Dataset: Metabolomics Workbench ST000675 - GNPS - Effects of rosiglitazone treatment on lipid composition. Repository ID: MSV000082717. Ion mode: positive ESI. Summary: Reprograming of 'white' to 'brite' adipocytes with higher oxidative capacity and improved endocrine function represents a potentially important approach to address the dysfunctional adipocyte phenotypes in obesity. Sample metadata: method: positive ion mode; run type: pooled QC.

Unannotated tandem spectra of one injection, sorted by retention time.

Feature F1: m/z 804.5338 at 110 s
804.5269 100
796.0393 18
796.0066 6
787.4940 10
532.3405 12
309.2899 4
309.2750 17
133.0844 2

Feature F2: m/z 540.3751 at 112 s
531.8630 98
523.3325 65
436.1673 20
309.2794 100
249.1304 15

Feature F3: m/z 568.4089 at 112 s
568.4094 11
510.3571 100
492.3445 7
184.0727 13
104.1072 3

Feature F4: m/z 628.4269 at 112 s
628.4274 100
619.9354 21
619.9119 58
309.2812 22
309.2672 22
133.0909 5

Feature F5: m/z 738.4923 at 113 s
738.4915 100
729.9921 44
729.9681 12
721.4773 10
309.2796 44
243.1215 2
221.1345 4
177.1134 2
95.0860 1
89.0635 2

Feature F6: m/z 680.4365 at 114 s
680.4425 100
663.4522 25
662.4383 11
621.4274 24
620.2528 11
548.3124 5
540.3131 52
510.3488 5
184.0715 16
104.1082 13

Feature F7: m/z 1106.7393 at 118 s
1106.7415 100
1089.7172 56
851.5763 1
807.5831 2
576.3312 12
532.3419 2
531.2733 2
309.2786 6

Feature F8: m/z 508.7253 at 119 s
491.2336 6
491.2141 32
473.3544 9
435.2303 3
435.1596 100
434.1665 6
434.1506 11
379.1004 49
379.0820 9
378.0979 46
377.0918 11
367.2916 11
367.2626 5
272.2033 2
217.1416 4
213.1668 4
89.0574 5
88.1142 39

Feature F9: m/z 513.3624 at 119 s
513.3661 100
495.3537 16
457.1477 27
456.1458 1
341.2978 2
328.2074 2
319.1867 2
187.0760 1
186.0792 4
185.0755 4
184.0834 1
184.0715 2
105.1099 2
104.1143 1
104.1058 3
86.1009 1
59.0603 1

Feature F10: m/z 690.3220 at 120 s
646.2681 8
630.3051 100
628.2685 5
570.2932 8
527.2104 25
527.1957 6
525.1263 6
451.2051 5
262.0785 8
259.1637 4

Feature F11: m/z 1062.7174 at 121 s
1062.7094 100
1045.6906 59
1045.6334 4
851.5802 1
763.5007 2
554.2345 2
532.3378 59
473.2680 4
473.2535 3
331.1878 1
309.2787 8

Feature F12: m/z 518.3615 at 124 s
509.8479 66
501.3371 100
377.0797 5
309.2787 89
133.0876 8
95.0836 5
95.0520 9
89.0636 16

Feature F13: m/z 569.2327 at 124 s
569.2330 100
511.2045 13
509.1880 19
455.1547 1
455.1341 5

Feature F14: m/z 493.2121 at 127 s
433.1557 100
377.0917 29
335.1795 30
321.0296 26
281.1316 4
279.1143 16
271.2037 11
223.0500 15
215.1425 5
213.1658 3
193.0429 2

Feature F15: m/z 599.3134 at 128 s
599.3172 100
582.2372 6
531.2696 74
511.2100 5
411.1841 7
307.1160 19
263.1295 11
219.1732 12
119.0850 22
111.0895 11
69.0466 10

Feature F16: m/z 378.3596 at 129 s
378.3640 100
343.0847 17
322.0374 48
321.0236 32
297.0103 8
296.2047 65
279.0924 45
256.9616 29
255.2344 29
224.0593 33
195.1280 19

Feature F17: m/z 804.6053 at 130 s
804.6054 100
787.5717 9
744.3525 1
641.3676 2
591.3549 10
531.2788 1
309.1887 1
285.2792 3
274.2762 3
177.1117 1
133.0834 1

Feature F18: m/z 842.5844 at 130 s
842.5776 99
825.5601 100
825.5276 34
631.4356 10
309.2808 44

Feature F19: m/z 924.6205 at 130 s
924.6252 8
864.5844 3
668.2602 2
554.2559 3
553.2505 4
548.2918 8
531.2732 7
436.3773 2
435.3740 3
394.3516 100
377.3252 44
195.1232 24
177.1107 4

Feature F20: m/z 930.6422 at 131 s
930.6383 100
913.6101 58
851.5592 2
826.5012 2
825.5520 3
763.5216 4
719.4912 3
616.1793 1
548.2969 3
531.2935 2
399.3305 2
399.3122 3
309.2791 10
199.0950 2

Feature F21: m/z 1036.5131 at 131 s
1036.5139 38
548.3145 12
548.2933 46
531.2709 100
411.1768 10
397.1913 16
307.1113 5

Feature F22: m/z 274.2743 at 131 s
221.1584 36
197.0845 34
173.1321 100
133.1023 9
89.0376 15
59.0681 12

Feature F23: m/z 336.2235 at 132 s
313.2059 8
295.1962 100
56.9686 2

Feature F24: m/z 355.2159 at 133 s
355.2177 10
295.1949 100

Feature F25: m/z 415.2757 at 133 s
355.2447 7
355.2156 16
313.2069 3
296.1992 3
295.1950 100
135.0820 2
119.0875 10

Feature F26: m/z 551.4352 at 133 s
551.4360 35
534.3887 3
534.2919 51
414.1929 3
309.1154 2
298.1350 2
295.1943 100
279.1194 3
238.1689 6
133.0623 5
120.0915 6
119.0863 12

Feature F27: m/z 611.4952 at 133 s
611.4944 8
553.2523 10
551.4349 100
355.2191 12
313.1989 6
295.1949 99

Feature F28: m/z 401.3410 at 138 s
401.3423 100
360.1872 2
341.0967 25
120.0920 2
97.0664 3
88.1136 9
59.0649 5

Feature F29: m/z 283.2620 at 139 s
164.0276 18
163.0259 6
114.9630 100
102.9681 24
84.0819 4
55.0636 11

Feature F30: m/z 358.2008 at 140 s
341.1639 6
341.1248 3
341.0906 100
313.1578 6
274.9666 5
256.9778 3
256.9657 6
247.0536 7
247.0476 2
228.0979 2
181.0592 4
165.0706 5
152.0679 3

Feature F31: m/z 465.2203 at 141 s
361.2118 4
361.1963 23
331.1442 100
281.1100 3
237.1690 14
235.1513 70
223.1594 17
220.1255 27
143.0838 7

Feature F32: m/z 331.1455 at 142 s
314.1377 8
254.9957 14
237.1668 14
235.1461 100
220.1343 32
220.1207 63
219.1056 7
205.1012 6
176.9868 18
150.0223 7
149.0290 12
149.0222 19
98.9826 21
92.0593 4
91.0552 11

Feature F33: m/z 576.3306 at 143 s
576.3340 92
559.2456 3
531.2755 100
456.1479 6
411.1844 11
397.2006 15
307.1183 8
263.1275 10
235.1524 4
133.0668 14
119.0842 32
117.0712 2

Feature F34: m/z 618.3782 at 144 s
618.3835 100
497.1423 12
336.1814 57
88.1211 2
88.1107 17

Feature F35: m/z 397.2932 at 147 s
397.2892 100
337.1858 26
133.0668 2
119.0840 12

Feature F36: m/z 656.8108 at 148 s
656.8107 9
654.3279 3
639.3102 100
638.3127 3
637.3032 24
583.2495 34
582.2472 10
581.2416 11
527.1851 6
526.1743 2
525.1813 2

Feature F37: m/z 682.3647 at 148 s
682.3622 100
637.3029 23
581.2402 14
525.1801 4
393.0871 1
337.0248 1

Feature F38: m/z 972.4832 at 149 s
972.4783 18
654.3315 23
638.3102 3
637.3042 100
581.2416 16
525.1797 3

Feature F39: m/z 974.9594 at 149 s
974.9563 65
966.4518 4
660.2853 5
659.2855 76
656.3346 3
655.3331 4
654.3316 15
640.3160 5
639.3094 9
638.3091 16
637.3032 100
582.2446 3
581.2431 16

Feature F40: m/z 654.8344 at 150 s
638.3123 13
637.3065 100
582.2491 5
581.2445 58
525.1819 16
469.1204 3
393.0884 5
337.0254 5
